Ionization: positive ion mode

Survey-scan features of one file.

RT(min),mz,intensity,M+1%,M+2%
2.84,562.895,5.8e3,-,-
2.84,800.660,5.6e3,-,-
2.84,500.295,5.2e3,-,-
2.84,154.989,4.4e3,-,-
2.84,640.535,2.4e4,-,-
2.84,669.750,6.8e3,-,-
2.84,640.937,6.8e3,-,-
2.84,654.342,6.5e3,-,-
2.84,521.511,6.1e3,-,-
2.84,799.915,6.1e3,130,-
2.84,308.481,5.4e3,-,-
2.84,693.323,5.2e3,-,-
2.85,307.482,2.2e4,27,-
2.85,431.999,1.3e4,22,-
2.85,473.759,1.0e4,61,-
2.85,597.987,8.1e3,-,-
2.85,800.170,7.6e3,-,-
2.85,476.489,6.1e3,-,-
2.85,308.477,5.5e3,-,-
2.85,595.789,5.0e3,-,-
2.85,596.056,4.2e3,-,-
2.85,503.269,4.2e3,-,-
2.85,609.118,1.1e4,-,-
2.85,760.898,1.0e4,63,-
2.85,568.799,9.6e3,-,-
2.85,625.821,7.8e3,71,-
2.85,664.321,7.4e3,99,-
2.85,645.318,6.8e3,-,-
2.85,476.739,6.3e3,-,-
2.85,609.529,4.1e3,-,-
2.86,608.916,1.3e4,-,-
2.86,379.871,9.0e3,50,-
2.86,486.936,7.4e3,-,-
2.86,609.320,7.0e3,-,-
2.86,554.265,5.9e3,115,-
2.86,560.723,4.8e3,-,-
2.86,229.152,4.4e3,-,-
2.86,541.751,2.2e4,56,-
2.86,326.686,1.2e4,52,-
2.86,601.314,8.0e3,72,-
2.86,590.306,7.5e3,-,-
2.86,374.150,7.1e3,58,-
2.86,440.270,7.0e3,-,-
2.86,659.401,6.3e3,67,-
2.86,587.307,5.9e3,-,-
2.86,595.292,4.5e3,-,-
2.87,751.899,9.6e3,89,-
2.87,454.241,8.8e3,59,-
2.87,565.603,8.4e3,69,-
2.87,565.312,6.4e3,-,-
2.87,583.513,5.5e3,-,-
2.87,629.844,5.3e3,-,-
2.87,487.286,5.2e3,46,-
2.87,218.151,4.3e3,-,-
2.87,728.632,1.4e4,46,-
2.87,583.110,1.2e4,-,-
2.87,393.200,1.1e4,37,-
2.87,583.309,9.9e3,-,-
2.87,393.453,9.8e3,-,-
2.87,728.382,8.8e3,131,-
2.87,950.448,4.5e3,-,-
2.88,903.553,1.0e4,45,-
2.88,484.309,7.2e3,-,-
2.88,738.364,6.0e3,-,-
2.88,330.137,5.6e3,-,-
2.88,423.214,5.0e3,-,-
2.88,475.728,4.6e3,-,-
2.88,568.296,4.6e3,-,-
2.88,482.231,4.5e3,-,-
2.88,368.660,4.4e3,-,-
2.89,619.648,1.5e4,92,-
2.89,471.251,1.4e4,44,-
2.89,314.508,1.1e4,-,-
2.89,279.092,9.0e3,-,-
2.89,698.365,8.7e3,44,32
2.89,516.305,7.6e3,-,-
2.89,520.803,6.7e3,78,-
2.89,947.505,6.4e3,-,-
2.89,703.430,5.4e3,-,-
2.89,423.465,4.7e3,-,-
2.89,609.311,4.5e3,-,-
2.89,577.555,1.8e4,37,-
2.89,523.268,1.8e4,54,-
2.89,620.312,9.5e3,-,-
2.89,465.244,9.0e3,-,-
2.89,464.990,7.2e3,-,-
2.89,486.282,5.4e3,-,-
2.89,508.998,5.0e3,-,-
2.89,567.273,4.9e3,-,-
2.89,465.500,4.7e3,-,-
2.89,591.309,4.2e3,-,-
2.90,577.298,1.3e4,76,-
2.90,607.354,6.9e3,98,-
2.90,455.768,6.3e3,83,-
2.90,461.750,6.1e3,48,-
2.90,481.028,5.0e3,53,-
2.90,769.405,4.7e3,65,-
2.90,641.023,7.5e3,89,-
2.90,481.279,6.1e3,-,-
2.90,535.287,6.0e3,-,-
2.90,496.942,5.9e3,72,-
2.90,456.012,5.6e3,-,-
2.90,326.175,5.0e3,-,-
2.90,572.510,4.8e3,-,-
2.90,442.261,4.2e3,-,-
2.91,462.741,7.9e3,-,-
2.91,521.328,5.0e3,-,-
2.91,613.323,4.2e3,-,-
2.91,514.788,2.5e4,-,-
2.91,520.335,2.2e4,-,-
2.91,525.287,1.5e4,-,-
2.91,362.208,1.3e4,22,-
2.91,576.789,9.6e3,-,-
2.91,576.536,7.8e3,-,-
2.91,458.293,6.5e3,-,-
2.91,768.713,4.4e3,71,-
2.92,515.298,1.5e4,-,-
2.92,622.842,7.9e3,-,-
2.92,586.287,6.0e3,-,-
2.92,515.799,4.7e3,-,-
2.92,503.294,4.4e3,-,-
2.92,412.179,5.5e3,41,-
2.92,537.786,4.2e3,-,-
2.93,471.259,1.3e4,-,-
2.93,471.009,8.7e3,50,-
2.93,583.321,6.4e3,-,-
2.93,785.396,6.3e3,-,-
2.93,272.936,6.2e3,-,-
2.93,483.761,6.1e3,-,-
2.93,639.942,5.6e3,-,-
2.93,533.621,4.9e3,-,-
2.93,559.302,4.7e3,-,-
2.93,468.712,2.1e4,43,-
2.93,640.328,9.2e3,-,-
2.93,421.968,8.6e3,49,-
2.93,374.228,8.4e3,-,-
2.93,478.253,8.3e3,-,-
2.93,716.379,5.6e3,-,-
2.93,562.960,4.8e3,-,-
2.93,564.330,4.8e3,-,-
2.93,596.297,4.4e3,-,-
2.93,653.349,4.3e3,-,-
2.93,627.674,4.1e3,88,-
2.94,475.288,5.7e3,-,-
2.94,510.799,5.5e3,53,-
2.94,506.762,5.2e3,-,-
2.94,588.308,5.2e3,64,-
2.94,675.349,4.3e3,63,-
2.94,564.811,4.2e3,-,-
2.94,524.237,2.4e4,46,-
2.94,645.347,1.2e4,-,-
2.94,485.260,1.2e4,-,-
2.94,606.315,1.2e4,-,-
2.94,613.280,1.1e4,61,-
2.94,606.071,1.1e4,83,-
2.94,485.058,9.3e3,-,-
2.94,768.908,8.9e3,86,-
2.94,485.456,8.2e3,-,-
2.94,256.623,5.8e3,-,-
2.94,132.101,5.3e3,-,-
2.95,543.211,2.5e4,44,-
2.95,362.476,1.7e4,56,-
2.95,738.083,1.6e4,106,-
2.95,516.476,1.3e4,-,-
2.95,443.255,1.2e4,-,-
2.95,535.226,1.1e4,34,-
2.95,605.299,1.0e4,-,-
2.95,516.284,1.0e4,-,-
2.95,516.677,1.0e4,-,-
2.95,443.658,9.2e3,-,-
2.95,895.149,8.1e3,57,-
2.95,895.394,7.8e3,-,-
2.95,467.258,6.8e3,-,-
2.95,599.850,6.2e3,-,-
2.95,655.580,5.4e3,-,-
2.95,465.234,5.3e3,-,-
2.95,553.816,2.5e4,86,-
2.95,686.001,1.2e4,-,-
2.95,358.719,1.2e4,-,-
2.95,655.087,1.2e4,-,-
2.95,645.089,1.1e4,-,-
2.95,654.830,1.0e4,89,-
2.95,686.667,9.3e3,-,-
2.95,516.878,6.8e3,-,-
2.95,448.208,6.6e3,72,-
2.95,400.239,6.0e3,-,-
2.95,637.339,5.8e3,67,-
2.95,645.840,5.8e3,-,-
2.95,497.526,5.4e3,-,-
2.95,443.857,4.8e3,-,-
2.95,215.093,4.8e3,-,-
2.95,359.225,4.7e3,-,-
2.95,597.085,4.2e3,-,-
2.96,523.008,1.0e4,-,-
2.96,509.769,8.1e3,74,-
2.96,472.964,7.8e3,90,-
2.96,336.675,7.6e3,60,-
2.96,679.354,5.5e3,43,-
2.96,357.479,5.0e3,-,-
2.96,730.394,2.2e4,44,-
